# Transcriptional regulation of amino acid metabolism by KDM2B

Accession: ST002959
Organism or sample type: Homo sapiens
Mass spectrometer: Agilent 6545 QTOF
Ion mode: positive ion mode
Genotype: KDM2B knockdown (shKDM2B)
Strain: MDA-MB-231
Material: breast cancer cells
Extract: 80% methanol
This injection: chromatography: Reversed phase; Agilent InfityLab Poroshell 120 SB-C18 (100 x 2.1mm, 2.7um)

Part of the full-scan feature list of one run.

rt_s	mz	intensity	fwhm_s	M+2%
125	335.0421	3.0e5	6	-
125	333.5376	2.7e5	4	-
125	340.0799	2.2e5	5	-
125	289.9953	2.1e5	5	-
125	324.0849	2.0e5	6	-
125	306.1292	1.8e5	5	-
125	919.2344	1.7e5	4	-
125	310.0861	1.7e5	5	-
126	267.0582	6.8e5	4	-
126	338.1009	4.3e5	6	-
126	251.1231	2.1e5	6	-
126	364.1164	2.0e5	5	-
127	248.1484	2.9e5	5	-
127	315.0800	2.5e5	6	-
127	276.1178	2.0e5	6	-
127	374.0415	1.9e5	2	-
127	587.0359	1.7e5	6	-
127	408.1971	4.7e5	4	-
127	248.0309	3.6e5	5	-
127	266.0418	2.1e5	6	-
127	280.0574	1.9e5	5	-
128	160.0963	1.7e5	7	-
129	232.0246	2.4e5	5	-
130	348.1395	2.6e5	5	-
130	304.0651	2.2e5	6	-
131	344.0573	1.2e6	5	-
131	267.1440	1.1e6	5	-
131	437.1326	5.6e5	5	-
132	181.9868	1.1e6	28	-
132	249.0534	2.3e5	5	-
133	118.0862	8.8e5	82	-
133	205.1174	1.5e5	4	-
134	194.1171	3.7e5	34	-
134	175.9847	2.9e5	42	-
134	85.0288	2.6e5	14	-
134	89.0713	2.6e5	5	-
135	185.1642	1.3e6	5	-
135	305.0973	6.0e5	4	-
135	208.0631	2.0e5	5	-
135	290.1340	1.7e5	5	-
136	303.1841	4.1e5	8	-
136	503.1501	1.7e5	3	-
137	383.1123	1.3e6	4	-
137	193.0673	1.3e6	4	-
137	198.7102	2.4e5	47	-
137	221.0914	2.1e5	4	-
137	269.1599	2.0e5	3	-
137	407.1093	1.9e5	3	-
137	320.0905	1.2e6	5	-
137	121.0646	7.9e5	3	-
137	241.1538	2.5e5	31	-
137	453.0495	1.9e5	3	-
137	486.1713	1.9e5	4	-
137	417.0727	1.8e5	3	-
137	271.9762	1.6e5	7	-
137	415.1387	1.5e5	3	-
138	282.0054	9.8e5	6	23
138	313.0237	7.1e5	6	-
138	266.0326	5.2e5	6	-
138	220.0362	5.1e5	4	-
138	462.0711	3.7e5	4	-
138	226.0446	3.3e5	6	-
138	463.0783	2.7e5	4	-
138	227.1380	2.7e5	6	-
138	598.1475	1.7e5	3	-
139	477.1458	6.7e5	3	-
139	318.0538	5.9e5	4	-
139	262.0369	4.2e5	6	-
139	107.0490	2.7e5	6	-
139	109.0648	2.5e5	3	-
139	87.0808	2.2e5	22	-
139	189.1229	2.0e5	4	-
139	155.1063	2.0e5	38	-
139	341.1299	1.6e5	3	-
139	280.9974	1.6e5	6	-
139	299.0078	1.5e5	6	-
139	352.1163	5.0e5	4	-
139	247.1282	3.8e5	4	-
140	322.1055	1.4e6	3	-
140	775.2096	3.4e5	6	17
140	313.1387	1.7e5	3	-
141	360.0824	4.0e5	5	-
141	133.0791	1.1e6	42	-
141	90.0553	1.1e6	6	-
141	177.1227	6.8e5	5	-
141	149.0957	2.0e5	29	-
142	154.0469	5.4e5	4	-
143	259.0916	2.3e5	5	-
144	120.9807	4.4e5	88	-
144	123.0552	9.7e5	90	-
144	159.9686	3.4e5	136	-
144	190.9994	1.7e5	4	-
145	515.1101	2.4e5	5	-
145	87.0445	1.8e5	7	-
147	149.9606	9.6e5	98	-
147	167.9712	5.6e5	45	-
147	90.9480	3.5e5	90	-
147	233.1128	2.8e5	4	-
148	136.9528	4.7e5	69	-
149	322.1055	3.3e5	6	-
149	219.1334	2.6e5	4	-
149	258.1076	1.7e5	4	-
149	124.0391	1.7e5	188	-
150	247.1282	5.5e5	4	-
151	237.0864	2.5e5	4	-
151	260.1601	2.3e5	4	-
151	180.1015	5.1e5	4	-
151	255.0969	1.6e5	6	-
153	311.1232	2.7e5	5	-
153	177.1594	1.9e5	8	-
153	263.0446	6.9e5	7	-
153	191.1455	2.9e5	42	-
153	220.0811	2.6e5	6	-
153	578.2960	2.3e5	5	-
153	109.1013	1.6e5	80	-
154	115.0753	4.7e5	8	-
154	362.1125	4.3e5	5	-
154	447.2003	3.9e5	3	-
154	363.1206	2.9e5	5	-
154	162.9683	2.8e5	29	-
154	278.1240	2.5e5	3	-
154	234.0265	2.1e5	6	-
155	232.0258	7.9e5	7	-
155	285.1775	4.1e5	5	-
155	277.0234	3.5e5	7	-
155	216.0538	2.7e5	6	-
155	249.0287	1.7e5	5	-
155	483.1785	1.6e5	5	-
156	192.0859	4.3e5	5	-
156	314.0905	1.8e5	5	-
157	180.0861	2.4e5	19	-
157	297.0567	2.3e5	6	-
157	431.4465	1.0e6	225	-
157	136.0613	5.5e5	8	-
158	294.0997	2.9e5	4	-
159	148.9756	2.2e5	52	-
160	233.1490	6.4e5	5	-
160	102.9704	5.4e5	134	-
160	464.3719	1.8e5	6	-
163	364.1160	2.1e5	5	-
165	263.0444	1.1e6	6	-
165	232.0258	8.0e5	7	-
165	362.1123	5.8e5	6	-
165	402.0934	4.0e5	5	-
165	277.0235	4.0e5	6	-
165	447.2004	4.0e5	4	-
165	285.1774	3.1e5	6	-
165	216.0536	2.9e5	6	-
165	249.0286	1.9e5	6	-
165	162.1120	1.7e5	6	-
165	317.1148	1.6e5	4	-
166	363.1207	4.4e5	5	-
166	448.2086	2.2e5	4	-
166	347.1484	2.2e5	5	-
166	578.2956	2.2e5	4	-
166	432.2374	1.8e5	5	-
166	466.1117	3.4e5	4	-
166	234.0264	1.9e5	7	-
167	177.1593	2.2e5	7	-
169	210.1958	1.6e5	9	-
169	223.9789	6.1e5	6	-
169	107.0523	4.2e5	7	-
169	237.9945	1.8e5	5	-
170	158.0960	2.5e5	13	-
170	151.0750	2.1e5	91	-
170	95.0857	2.0e5	93	-
171	136.9890	4.0e5	6	-
171	362.0852	3.0e5	4	-
171	129.0909	1.6e5	161	-
171	119.0855	4.7e5	541	-
171	288.0639	2.8e5	5	-
173	322.1054	7.9e5	4	-
173	191.1385	5.6e5	3	-
174	152.0563	8.1e5	4	-
174	235.1686	2.0e5	102	-
175	136.0213	3.4e5	13	-
176	291.0690	1.4e6	6	-
176	537.1671	8.7e5	3	-
176	177.9555	6.0e5	113	-
176	261.1439	3.4e5	5	-
176	559.1505	2.6e5	3	-
176	466.1112	2.3e5	6	-
176	400.0306	2.2e5	4	-
176	313.0943	2.0e5	5	-
176	340.1416	1.9e5	5	-
176	369.0119	1.8e5	4	-
176	307.0426	1.6e5	4	-
178	84.9601	2.8e5	437	-
178	160.0752	6.7e5	4	-
178	177.1017	4.3e5	4	-
178	237.0864	2.0e5	5	-
179	249.0536	3.9e5	5	-
180	143.1064	1.7e5	78	-
181	221.0917	7.2e5	5	-
181	203.1383	4.0e5	4	-
181	330.0587	1.8e5	4	-
182	276.1437	5.0e5	9	-
183	337.0802	3.1e5	5	-
183	307.0821	1.6e5	5	-
185	194.1172	5.2e5	18	-
186	162.0580	5.3e5	7	-
187	362.1005	2.7e5	4	-
188	194.0474	9.2e5	4	-
190	261.1438	1.1e6	5	-
190	262.1643	2.9e5	8	-
190	189.1227	1.9e5	4	-
191	247.1282	1.6e5	4	-
192	136.0616	3.1e5	55	-
192	152.0701	2.2e5	51	-
192	191.9714	3.1e5	107	-
192	164.0914	1.6e5	6	-
193	101.0599	3.0e5	434	-
195	270.1439	2.1e5	20	-
195	204.0862	1.6e5	11	-
197	144.0651	4.1e5	6	-
199	200.0911	2.1e5	5	-
199	218.1019	1.6e5	5	-
200	131.9611	1.9e5	69	-
200	328.1491	1.8e5	23	-
200	499.1153	1.5e5	4	-
200	104.9635	8.4e5	193	-
202	187.0074	5.5e5	243	-
202	194.1172	5.8e5	47	-
203	350.1009	1.4e6	4	3
203	151.0961	1.3e6	4	-
203	168.1225	7.0e5	4	-
203	196.1538	5.9e5	4	-
204	189.1226	3.5e5	5	-
204	85.0652	2.0e5	4	-
205	308.0721	2.3e5	4	-
205	388.1760	2.2e5	5	-
206	86.0604	3.2e5	113	-
206	324.0676	1.6e5	4	-
207	310.1390	3.2e5	4	-
208	161.9809	3.3e5	21	-
208	287.0753	2.2e5	4	-
208	573.1442	1.8e5	4	-
208	185.1530	1.8e5	98	-
209	297.1076	2.7e5	4	-
209	253.1175	2.1e5	4	-
211	144.0475	6.6e5	4	-
212	314.0901	1.8e5	4	-
214	205.0151	4.7e5	4	-
214	217.1541	3.2e5	4	-
214	236.0335	2.4e5	4	-
214	204.1226	1.6e5	8	-
214	252.1607	1.6e5	5	-
215	311.1228	1.8e5	4	-
216	209.0917	1.0e6	4	-
216	323.0685	1.7e5	4	-
217	209.9814	3.0e5	187	-
220	294.1440	2.4e5	4	-
221	372.2111	1.6e5	4	-
221	401.2130	1.8e5	4	-
222	362.1553	2.5e5	4	-
224	267.0965	8.6e5	4	-
224	295.0950	1.6e5	4	-
225	281.1127	3.8e5	4	-
226	158.1535	2.0e5	59	-
230	134.9961	7.8e5	73	-
231	247.1282	4.8e5	4	-
231	125.0388	1.7e5	45	-
231	103.0867	1.5e5	68	-
233	149.0120	7.8e5	38	-
235	144.0651	1.1e6	5	-
236	158.0961	3.2e5	16	-
236	204.1223	1.8e5	10	-
237	143.0700	1.8e5	7	-
238	136.0212	4.1e5	24	-
238	255.2312	1.5e5	303	-
238	151.0750	2.4e5	82	-
238	235.1685	2.4e5	56	-
239	237.0862	1.4e6	4	-
239	266.0101	1.3e6	6	28
239	91.0546	1.0e6	5	-
239	714.2330	4.8e5	3	-
239	211.1436	4.3e5	5	-
239	549.1537	3.9e5	4	-
239	105.0700	3.3e5	5	-
239	283.2624	2.6e5	285	-
239	584.3938	2.5e5	4	-
239	283.0134	2.1e5	4	-
239	270.0060	1.8e5	5	-
239	585.1315	1.7e5	5	-
240	94.0416	1.0e6	5	-
240	430.0810	7.1e5	4	-
240	93.0701	6.8e5	5	-
240	109.0649	4.8e5	4	-
240	431.0877	3.4e5	5	-
240	311.0075	3.4e5	5	-
240	385.0834	3.1e5	4	-
240	550.1602	2.7e5	4	-
240	534.1896	2.7e5	3	-
240	148.0753	2.5e5	4	-
240	433.3305	2.4e5	45	-
240	320.0598	1.8e5	3	-
240	306.0806	1.7e5	5	-
240	250.0380	7.3e5	5	-
240	491.1427	2.6e5	4	-
240	515.2160	1.9e5	4	-
240	267.2673	1.8e5	446	-
241	408.1758	3.0e5	3	-
241	191.1456	2.9e5	78	-
241	112.1121	1.6e5	31	-
242	127.0500	7.3e5	3	-
242	243.0967	2.4e5	3	-
242	271.0737	2.2e5	7	-
242	131.9611	1.8e5	94	-
245	117.1022	6.4e5	210	-
245	211.1070	5.6e5	4	-
245	122.0964	1.1e6	111	-
245	219.1735	1.6e5	12	-
246	143.1064	1.6e5	55	-
247	434.1209	7.9e5	5	-
247	206.1017	2.6e5	6	-
247	234.1331	2.1e5	10	-
248	376.1704	1.8e5	5	-
249	221.0916	3.0e5	11	-
250	268.1033	2.2e5	190	-
252	310.1274	2.5e5	8	-
254	376.5671	3.4e5	6	-
254	564.3475	1.7e5	6	-
254	295.1286	2.5e5	4	-
254	311.1231	1.6e5	4	-
256	251.0767	3.3e5	4	-
256	192.0863	1.9e5	4	-
256	160.0963	3.0e5	4	-
256	136.0615	2.9e5	61	-
256	227.1021	2.4e5	4	-
256	168.0074	2.1e5	216	-
257	219.1335	9.7e5	4	-
257	271.2004	2.2e5	13	-
258	281.1485	3.8e5	4	-
259	247.1282	6.1e5	4	-
259	246.1437	5.4e5	4	-
259	261.1438	2.0e5	4	-
259	439.1812	1.7e5	4	-
260	104.1071	5.0e5	41	-
264	354.0782	1.6e5	4	12
264	434.1212	1.9e5	4	-
265	134.9961	8.3e5	279	-
266	254.0683	2.3e5	4	-
267	218.1877	2.1e5	7	-
268	130.1588	1.6e5	17	-
268	237.1227	1.2e6	4	6
270	290.1751	8.3e5	6	-
270	258.0736	1.7e5	3	-
270	335.1971	1.6e5	6	-
271	320.0423	7.6e5	4	25
271	184.0962	5.9e5	4	-
271	245.1169	4.8e5	5	-
271	461.2089	4.5e5	3	-
271	492.1382	3.9e5	3	-
271	90.0553	2.9e5	38	-
271	304.0690	2.3e5	4	-
271	307.1854	2.3e5	5	-
271	493.1459	2.2e5	3	-
271	309.0051	2.0e5	5	-
271	305.0547	1.7e5	4	-
271	367.1868	1.6e5	4	-
271	260.1594	4.3e5	4	-
272	205.0025	2.3e5	72	-
273	233.0580	2.4e5	4	-
274	254.1586	1.6e5	4	-
275	209.1013	1.7e5	4	-
275	189.1226	4.4e5	5	-
277	233.1491	7.1e5	4	-
278	212.1487	7.7e5	4	-
278	240.1796	7.3e5	4	-
278	302.1955	6.5e5	4	-
278	135.1012	6.3e5	3	-
279	152.1278	1.2e6	4	-
279	180.1588	8.2e5	4	-
280	493.1955	1.7e5	5	-
280	243.1333	3.7e5	4	-
285	194.0070	3.1e5	47	-
286	483.1203	2.1e5	4	12
286	90.0917	1.9e5	32	-
290	208.0632	2.0e5	4	-
290	239.1055	1.7e5	4	-
290	231.1698	2.1e5	5	-
290	188.1277	1.8e5	66	-
291	146.1171	9.7e5	6	-
291	206.1017	5.2e5	6	-
297	285.2160	4.4e5	16	-
297	153.0907	1.6e5	188	-
297	234.1332	2.2e5	46	-
300	180.1589	1.4e6	4	-
300	135.1014	1.4e6	4	-
300	224.1659	2.7e5	4	-
300	111.0440	2.0e5	70	-
300	147.0649	1.6e5	6	-
300	143.0698	1.9e5	14	-
302	202.0858	2.3e5	4	-
302	238.1068	1.5e5	5	-
304	342.1300	2.0e5	6	-
304	146.1171	3.5e5	4	-
305	253.1175	7.0e5	5	-
305	181.0284	1.8e5	80	-
306	113.0598	7.8e5	5	-
